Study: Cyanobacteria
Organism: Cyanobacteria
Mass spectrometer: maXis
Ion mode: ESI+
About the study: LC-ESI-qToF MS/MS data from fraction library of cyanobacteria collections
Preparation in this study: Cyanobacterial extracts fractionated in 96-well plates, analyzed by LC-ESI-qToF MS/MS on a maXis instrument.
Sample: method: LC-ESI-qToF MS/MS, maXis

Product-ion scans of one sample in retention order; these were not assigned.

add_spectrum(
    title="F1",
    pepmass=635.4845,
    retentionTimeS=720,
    ms2=[(158.9644, 15), (207.1037, 9), (226.9520, 19), (313.2755, 12), (320.2301, 8), (362.9217, 13), (394.2645, 8), (430.9006, 7), (473.2952, 8), (498.9043, 7), (506.3927, 8), (533.3692, 7), (565.4753, 12), (631.4879, 21), (632.4887, 100), (633.4163, 28), (633.4933, 42), (635.4871, 42)]
)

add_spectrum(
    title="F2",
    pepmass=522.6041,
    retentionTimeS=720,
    ms2=[(216.2716, 41), (237.1424, 36), (237.2252, 40), (238.2164, 36), (270.3172, 38), (275.2440, 38), (277.2505, 37), (378.4642, 38), (393.3174, 39), (423.0255, 38), (437.3209, 37), (444.3836, 37), (480.3754, 38), (483.3696, 86), (519.4255, 62), (520.3079, 51), (520.4321, 86), (520.5792, 100)]
)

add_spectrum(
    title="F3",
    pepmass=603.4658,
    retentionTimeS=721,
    ms2=[(105.0746, 19), (198.1543, 20), (221.1051, 16), (275.1984, 17), (289.1463, 17), (291.1960, 23), (313.2702, 28), (339.2256, 18), (466.2988, 17), (471.3972, 18), (494.3181, 16), (499.3625, 25), (521.4492, 17), (560.3176, 26), (600.4578, 19), (601.3457, 16), (601.4312, 100), (601.4640, 88)]
)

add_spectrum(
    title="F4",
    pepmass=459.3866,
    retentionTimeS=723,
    ms2=[(158.9671, 5), (161.0947, 4), (189.0928, 4), (226.9511, 9), (241.0022, 5), (347.1940, 4), (419.3185, 10), (457.2314, 5), (457.3124, 12), (457.3524, 5), (459.3806, 100)]
)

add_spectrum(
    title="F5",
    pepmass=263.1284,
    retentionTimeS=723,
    ms2=[(90.0839, 8), (104.0021, 7), (198.9565, 6), (218.1113, 6), (261.1307, 29), (263.1257, 100)]
)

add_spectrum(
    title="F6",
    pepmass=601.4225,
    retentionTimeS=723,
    ms2=[(140.0754, 40), (158.9590, 59), (181.0851, 52), (199.1306, 40), (203.1389, 47), (226.9493, 53), (259.1673, 46), (293.2050, 42), (323.2554, 100), (335.1262, 42), (362.9327, 55), (394.3888, 40), (430.3571, 40), (430.9325, 45), (485.3976, 42), (487.3905, 52), (492.0771, 42), (599.4650, 56)]
)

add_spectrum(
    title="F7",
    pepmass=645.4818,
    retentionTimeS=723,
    ms2=[(211.0589, 20), (235.1302, 34), (313.2728, 29), (394.2707, 17), (407.2789, 34), (435.3099, 21), (449.3232, 19), (517.3778, 18), (518.3953, 41), (519.3638, 100), (520.3690, 45), (547.3976, 56), (559.3956, 66), (560.4008, 34), (629.4722, 31), (642.4905, 21), (643.4934, 37), (645.4843, 31)]
)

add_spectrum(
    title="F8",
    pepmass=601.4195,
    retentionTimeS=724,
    ms2=[(226.9514, 11), (264.9735, 4), (273.1419, 5), (279.2372, 8), (291.2000, 6), (323.2542, 14), (324.2566, 5), (345.2570, 5), (347.2347, 6), (359.1845, 5), (515.4352, 5), (558.5543, 6), (598.4451, 7), (599.3633, 8), (599.4210, 7), (599.4700, 8), (599.8661, 5), (601.4119, 100)]
)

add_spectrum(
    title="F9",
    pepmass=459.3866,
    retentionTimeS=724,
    ms2=[(132.1095, 45), (175.0728, 49), (197.0854, 58), (205.1267, 38), (226.9500, 48), (291.2485, 50), (294.9354, 51), (347.1865, 42), (412.9550, 53), (413.3798, 39), (415.3407, 39), (420.2839, 65), (444.3383, 41), (456.7889, 57), (457.3112, 45), (457.3488, 100), (457.3999, 35)]
)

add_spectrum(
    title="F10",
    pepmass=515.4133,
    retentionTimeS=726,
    ms2=[(203.1540, 100), (204.1574, 23), (205.1669, 11), (221.1661, 29), (235.1956, 14), (237.3006, 10), (251.2657, 10), (275.1517, 11), (303.3395, 16), (389.3478, 10), (457.5149, 10), (457.8130, 9), (471.4661, 11), (473.4973, 11), (476.5063, 10), (477.3847, 11), (512.4395, 12), (513.5165, 13)]
)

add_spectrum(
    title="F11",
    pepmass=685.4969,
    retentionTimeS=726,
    ms2=[(265.2393, 40), (290.2621, 40), (304.3371, 44), (334.3233, 61), (347.3063, 44), (421.3908, 69), (431.3852, 45), (448.3767, 40), (517.4863, 50), (554.5430, 44), (586.0096, 51), (597.5502, 50), (619.6447, 68), (679.9963, 43), (681.6692, 67), (682.6663, 96), (683.6343, 100), (683.6668, 55)]
)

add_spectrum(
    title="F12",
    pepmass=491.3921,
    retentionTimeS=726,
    ms2=[(135.1441, 42), (201.0252, 43), (213.1964, 39), (216.8861, 37), (227.0080, 57), (227.9558, 37), (241.9969, 43), (244.0077, 44), (251.1426, 39), (280.2303, 44), (303.3408, 90), (303.8754, 40), (323.3070, 41), (357.2481, 36), (433.4673, 37), (447.4662, 39), (489.4012, 53), (489.5399, 100)]
)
